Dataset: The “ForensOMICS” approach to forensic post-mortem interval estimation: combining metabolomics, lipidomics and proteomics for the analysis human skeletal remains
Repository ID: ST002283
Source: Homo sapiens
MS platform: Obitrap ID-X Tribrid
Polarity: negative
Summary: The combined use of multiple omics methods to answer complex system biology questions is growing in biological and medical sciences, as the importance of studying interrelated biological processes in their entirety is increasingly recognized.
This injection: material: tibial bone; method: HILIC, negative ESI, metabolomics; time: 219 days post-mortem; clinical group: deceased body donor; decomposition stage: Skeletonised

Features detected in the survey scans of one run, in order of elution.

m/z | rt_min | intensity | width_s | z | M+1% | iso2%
377.242 | 11.25 | 2.7e4 | 5 | - | - | -
828.708 | 11.27 | 4.1e4 | 5 | 1 | 74 | -
867.588 | 11.28 | 4.7e4 | 86 | - | - | -
738.695 | 11.30 | 2.8e4 | 10 | - | - | -
876.611 | 11.31 | 3.8e4 | 56 | - | - | -
823.616 | 11.33 | 1.0e5 | 94 | - | - | -
991.637 | 11.33 | 4.2e4 | 111 | - | - | -
857.556 | 11.33 | 4.1e4 | 28 | - | - | -
944.620 | 11.34 | 7.0e4 | 85 | - | - | -
1053.797 | 11.34 | 2.7e4 | 30 | - | - | -
846.707 | 11.36 | 1.1e5 | 5 | 1 | 60 | 20
782.722 | 11.37 | 4.3e4 | 6 | 1 | 56 | -
899.628 | 11.37 | 3.1e4 | 74 | - | - | -
772.692 | 11.38 | 4.4e4 | 5 | 1 | 46 | -
741.710 | 11.39 | 1.2e5 | 10 | 1 | 63 | 20
799.592 | 11.39 | 7.3e4 | 80 | - | - | -
812.731 | 11.40 | 4.0e4 | 5 | 1 | 64 | -
1133.892 | 11.40 | 2.9e4 | 5 | - | - | -
855.557 | 11.41 | 6.7e4 | 107 | - | - | -
767.726 | 11.41 | 4.0e4 | 12 | 1 | 57 | -
783.682 | 11.41 | 2.7e4 | 6 | 1 | 71 | -
822.610 | 11.43 | 1.3e5 | 108 | - | - | -
689.679 | 11.43 | 1.1e5 | 6 | 1 | 59 | -
796.737 | 11.43 | 5.4e4 | 4 | 1 | 49 | -
786.708 | 11.43 | 4.2e4 | 5 | 1 | 52 | -
750.695 | 11.43 | 3.3e4 | 6 | 1 | 50 | -
648.851 | 11.44 | 2.9e4 | 19 | - | - | -
925.644 | 11.44 | 2.7e4 | 37 | - | - | -
887.839 | 11.49 | 2.9e4 | 5 | 1 | 83 | -
593.549 | 11.53 | 6.0e4 | 5 | 1 | 36 | -
547.543 | 11.54 | 1.5e5 | 5 | 1 | 43 | -
999.686 | 11.55 | 3.0e4 | 49 | - | - | -
997.682 | 11.56 | 5.8e4 | 75 | - | - | -
858.558 | 11.56 | 2.8e4 | 40 | - | - | -
849.745 | 11.57 | 9.6e4 | 7 | 1 | 62 | 30
935.730 | 11.57 | 3.8e4 | 5 | - | - | -
617.596 | 11.61 | 4.0e4 | 4 | - | - | -
742.682 | 11.61 | 2.9e4 | 5 | - | - | -
796.736 | 11.62 | 8.1e4 | 5 | 1 | 62 | -
786.707 | 11.62 | 5.7e4 | 6 | 1 | 60 | 46
755.726 | 11.62 | 4.3e4 | 10 | - | - | -
798.424 | 11.62 | 3.0e4 | 16 | 1 | 49 | -
752.710 | 11.63 | 5.1e4 | 5 | 1 | 58 | -
729.710 | 11.63 | 4.9e4 | 8 | - | - | -
903.599 | 11.63 | 7.1e4 | 59 | - | - | -
730.713 | 11.63 | 4.1e4 | 6 | - | - | -
992.637 | 11.69 | 3.5e4 | 58 | - | - | -
1046.700 | 11.71 | 3.3e4 | 78 | - | - | -
1029.809 | 11.71 | 3.2e4 | 3 | - | - | -
377.242 | 11.71 | 3.1e4 | 14 | - | - | -
561.559 | 11.72 | 5.0e4 | 12 | 1 | 51 | -
873.697 | 11.72 | 2.9e4 | 6 | - | - | -
729.580 | 11.75 | 2.8e4 | 3 | - | - | -
377.299 | 11.75 | 2.7e4 | 8 | - | - | -
1035.676 | 11.76 | 3.0e4 | 47 | 1 | 79 | -
826.586 | 11.79 | 9.7e4 | 104 | - | - | -
833.652 | 11.80 | 1.5e5 | 131 | - | - | -
1034.675 | 11.80 | 3.9e4 | 16 | - | - | -
1023.631 | 11.80 | 2.8e4 | 77 | - | - | -
856.737 | 11.81 | 2.8e4 | 4 | 1 | 69 | -
904.601 | 11.83 | 5.1e4 | 69 | - | - | -
825.584 | 11.84 | 1.6e5 | 108 | - | - | -
1045.701 | 11.84 | 5.5e4 | 12 | - | - | -
852.602 | 11.85 | 3.7e4 | 49 | - | - | -
810.752 | 11.85 | 2.8e4 | 7 | 1 | 76 | -
766.725 | 11.85 | 2.8e4 | 6 | - | - | -
720.582 | 11.86 | 2.8e4 | 5 | - | - | -
731.690 | 11.88 | 3.1e4 | 8 | - | - | -
811.712 | 11.89 | 3.6e4 | 8 | 1 | 67 | -
834.654 | 11.91 | 9.2e4 | 110 | - | - | -
795.757 | 11.91 | 8.3e4 | 12 | 1 | 65 | 25
778.726 | 11.92 | 3.4e4 | 5 | 1 | 39 | -
717.710 | 11.93 | 5.9e4 | 6 | 1 | 70 | -
828.584 | 11.93 | 5.1e4 | 70 | - | - | -
1086.745 | 11.98 | 4.3e4 | 43 | - | - | -
835.651 | 11.99 | 3.3e4 | 113 | - | - | -
1026.688 | 11.99 | 3.3e4 | 88 | - | - | -
895.578 | 12.05 | 5.0e4 | 77 | - | - | -
784.760 | 12.09 | 7.2e4 | 8 | - | - | -
838.615 | 12.10 | 1.1e5 | 103 | - | - | -
783.757 | 12.10 | 7.9e4 | 9 | - | - | -
824.768 | 12.10 | 4.8e4 | 4 | 1 | 44 | -
780.742 | 12.10 | 4.8e4 | 6 | 1 | 64 | 26
849.628 | 12.10 | 3.3e4 | 31 | - | - | -
908.723 | 12.11 | 3.2e4 | 9 | 1 | 71 | 44
814.738 | 12.11 | 2.8e4 | 5 | 1 | 43 | -
918.751 | 12.12 | 4.3e4 | 8 | 1 | 61 | -
982.675 | 12.12 | 3.3e4 | 5 | - | - | -
770.713 | 12.12 | 2.9e4 | 7 | - | - | -
938.628 | 12.13 | 1.0e5 | 118 | - | - | -
895.652 | 12.13 | 7.1e4 | 80 | - | - | -
757.741 | 12.13 | 6.9e4 | 7 | - | - | -
758.745 | 12.13 | 5.8e4 | 7 | - | - | -
839.613 | 12.13 | 3.7e4 | 23 | - | - | -
809.772 | 12.13 | 3.2e4 | 13 | - | - | -
905.602 | 12.13 | 3.0e4 | 63 | - | - | -
872.745 | 12.13 | 2.8e4 | 6 | - | - | -
827.583 | 12.19 | 9.0e4 | 103 | - | - | -
847.667 | 12.20 | 6.4e4 | 76 | - | - | -
998.685 | 12.20 | 5.3e4 | 73 | - | - | -
873.699 | 12.20 | 2.8e4 | 19 | 1 | 76 | -
786.629 | 12.23 | 6.9e4 | 4 | 1 | 45 | -
917.674 | 12.23 | 3.5e4 | 16 | - | - | -
1049.797 | 12.24 | 4.4e4 | 51 | - | - | -
940.628 | 12.27 | 3.5e4 | 69 | - | - | -
1087.748 | 12.28 | 3.6e4 | 25 | - | - | -
589.590 | 12.31 | 3.3e4 | 9 | - | - | -
848.669 | 12.35 | 4.4e4 | 56 | - | - | -
865.759 | 12.35 | 4.3e4 | 9 | 1 | 67 | -
733.705 | 12.38 | 2.9e4 | 5 | 1 | 73 | -
839.744 | 12.40 | 3.8e4 | 6 | 1 | 76 | -
849.804 | 12.40 | 3.1e4 | 12 | 1 | 82 | -
759.721 | 12.41 | 4.6e4 | 8 | 1 | 42 | -
939.627 | 12.43 | 7.6e4 | 102 | - | - | -
905.691 | 12.43 | 3.1e4 | 34 | - | - | -
850.633 | 12.44 | 2.7e4 | 101 | - | - | -
377.299 | 12.45 | 2.7e4 | 36 | - | - | -
745.741 | 12.46 | 6.3e4 | 6 | 1 | 47 | -
566.901 | 12.46 | 2.7e4 | 9 | - | - | -
808.771 | 12.55 | 2.9e4 | 5 | 1 | 55 | -
811.788 | 12.56 | 1.1e5 | 7 | - | - | -
871.630 | 12.56 | 6.0e4 | 72 | 1 | 36 | -
896.652 | 12.56 | 3.5e4 | 56 | - | - | -
837.803 | 12.57 | 5.5e4 | 9 | - | - | -
831.652 | 12.57 | 5.0e4 | 5 | - | - | -
812.791 | 12.59 | 6.7e4 | 8 | 1 | 33 | -
874.701 | 12.60 | 2.8e4 | 13 | - | - | -
838.807 | 12.60 | 2.7e4 | 6 | - | - | -
785.772 | 12.62 | 7.4e4 | 7 | 1 | 67 | 20
916.669 | 12.63 | 4.8e4 | 73 | - | - | -
780.822 | 12.63 | 2.8e4 | 20 | - | - | -
945.645 | 12.70 | 1.5e5 | 79 | - | - | -
937.625 | 12.70 | 1.4e5 | 139 | - | - | -
870.631 | 12.70 | 1.3e5 | 126 | - | - | -
947.648 | 12.70 | 5.9e4 | 53 | - | - | -
1069.729 | 12.70 | 3.8e4 | 46 | - | - | -
894.649 | 12.76 | 8.9e4 | 75 | - | - | -
832.654 | 12.76 | 3.5e4 | 4 | - | - | -
1005.794 | 12.77 | 3.7e4 | 108 | - | - | -
1027.686 | 12.78 | 3.5e4 | 47 | - | - | -
919.808 | 12.80 | 3.7e4 | 7 | - | - | -
999.834 | 12.80 | 3.3e4 | 5 | 1 | 82 | -
893.791 | 12.82 | 6.1e4 | 9 | 1 | 58 | -
920.811 | 12.83 | 2.9e4 | 7 | - | - | -
877.834 | 12.84 | 1.1e5 | 11 | - | - | -
612.297 | 12.84 | 2.9e4 | 24 | - | - | -
881.661 | 12.86 | 8.4e4 | 111 | - | - | -
878.837 | 12.87 | 8.2e4 | 11 | 1 | 41 | -
867.775 | 12.87 | 4.2e4 | 6 | 1 | 70 | -
761.736 | 12.87 | 4.1e4 | 5 | 1 | 51 | -
787.751 | 12.89 | 3.3e4 | 6 | - | - | -
1028.685 | 12.92 | 3.0e4 | 44 | - | - | -
773.772 | 12.94 | 5.4e4 | 7 | 1 | 49 | -
979.672 | 12.99 | 1.0e5 | 132 | - | - | -
875.783 | 12.99 | 4.1e4 | 5 | - | - | -
839.818 | 13.03 | 8.6e4 | 8 | 1 | 70 | 29
865.834 | 13.03 | 8.4e4 | 9 | 1 | 60 | -
945.787 | 13.03 | 4.3e4 | 5 | 1 | 64 | -
377.299 | 13.03 | 2.9e4 | 34 | - | - | -
946.648 | 13.04 | 9.4e4 | 17 | - | - | -
980.674 | 13.04 | 9.0e4 | 111 | 1 | 63 | -
891.850 | 13.08 | 3.2e4 | 12 | 1 | 62 | -
1006.797 | 13.08 | 3.1e4 | 61 | - | - | -
813.804 | 13.12 | 4.5e4 | 7 | 1 | 49 | -
989.695 | 13.12 | 3.4e4 | 28 | - | - | -
1070.729 | 13.15 | 3.0e4 | 17 | - | - | -
937.699 | 13.20 | 4.2e4 | 50 | - | - | -
875.609 | 13.24 | 2.8e4 | 20 | - | - | -
882.860 | 13.24 | 4.1e4 | 9 | - | - | -
1015.821 | 13.25 | 4.2e4 | 13 | 1 | 67 | -
988.695 | 13.27 | 6.7e4 | 33 | - | - | -
973.852 | 13.27 | 3.4e4 | 10 | 1 | 75 | -
947.837 | 13.28 | 8.3e4 | 8 | 1 | 70 | 24
921.821 | 13.28 | 7.7e4 | 7 | 1 | 76 | 26
931.881 | 13.28 | 3.7e4 | 9 | 1 | 67 | -
889.811 | 13.28 | 3.3e4 | 7 | - | - | -
873.698 | 13.30 | 3.3e4 | 46 | - | - | -
855.841 | 13.31 | 1.4e5 | 8 | 1 | 23 | -
999.834 | 13.34 | 6.0e4 | 5 | 1 | 62 | 35
851.782 | 13.37 | 4.8e4 | 5 | 1 | 55 | -
801.804 | 13.43 | 4.1e4 | 5 | - | - | -
802.808 | 13.43 | 3.5e4 | 6 | - | - | -
792.676 | 13.43 | 2.9e4 | 5 | - | - | -
377.242 | 13.49 | 2.8e4 | 10 | - | - | -
867.850 | 13.52 | 1.6e5 | 7 | 1 | 57 | 24
919.880 | 13.53 | 5.7e4 | 8 | 1 | 64 | 28
377.299 | 13.54 | 3.4e4 | 47 | - | - | -
696.782 | 13.54 | 2.8e4 | 18 | - | - | -
851.782 | 13.55 | 5.6e4 | 7 | 1 | 70 | -
938.698 | 13.55 | 2.8e4 | 14 | - | - | -
936.696 | 13.56 | 5.8e4 | 51 | - | - | -
980.759 | 13.59 | 6.2e4 | 87 | - | - | -
841.834 | 13.59 | 2.8e4 | 8 | 1 | 75 | -
1079.837 | 13.60 | 2.8e4 | 42 | - | - | -
987.692 | 13.61 | 8.7e4 | 52 | - | - | -
923.708 | 13.61 | 6.4e4 | 76 | 1 | 33 | -
913.677 | 13.61 | 4.5e4 | 51 | - | - | -
958.715 | 13.61 | 3.1e4 | 21 | - | - | -
1077.834 | 13.62 | 5.6e4 | 70 | - | - | -
975.868 | 13.68 | 1.5e5 | 7 | 1 | 71 | -
